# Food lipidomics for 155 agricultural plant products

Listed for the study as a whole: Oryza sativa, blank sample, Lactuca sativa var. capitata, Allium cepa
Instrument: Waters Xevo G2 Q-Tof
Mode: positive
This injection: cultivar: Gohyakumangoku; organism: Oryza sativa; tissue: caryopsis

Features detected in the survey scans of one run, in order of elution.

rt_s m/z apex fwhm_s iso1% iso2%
360 225.192 9.3e2 3 - -
360 243.123 7.7e2 4 - -
360 619.522 6.5e2 3 - -
360 103.111 6.0e2 7 - -
361 854.701 1.2e3 2 - -
361 848.631 1.1e3 3 33 -
361 195.128 7.7e2 4 - -
361 1022.777 7.4e2 2 - -
361 201.111 6.8e2 3 - -
361 199.173 6.5e2 1 - -
361 188.960 1.7e3 14 - -
361 197.119 9.6e2 2 - -
361 255.157 9.2e2 4 - -
361 111.090 7.1e2 3 - -
361 420.320 1.8e3 8 - -
361 227.201 6.1e2 11 - -
362 147.929 1.4e3 2 - -
362 187.133 8.4e2 3 - -
362 130.160 7.8e2 9 - -
362 244.157 7.2e2 14 - -
362 427.393 6.7e2 2 - -
362 207.161 6.2e2 11 - -
362 271.194 6.1e2 10 - -
362 274.165 1.0e3 5 - -
362 269.249 8.5e2 11 - -
362 371.309 7.7e2 1 - -
362 211.096 7.6e2 3 - -
362 655.576 1.3e3 2 - -
362 205.087 1.0e3 9 - -
362 187.097 7.9e2 7 - -
362 859.652 1.6e3 5 45 -
362 619.534 8.5e2 6 - -
362 928.740 7.5e2 3 - -
362 201.114 7.0e2 7 - -
363 121.103 6.7e2 2 - -
363 859.632 1.6e3 4 - -
363 740.645 1.2e3 3 - -
363 902.743 6.9e2 7 - -
363 114.093 8.4e2 4 - -
363 971.768 6.2e2 6 63 -
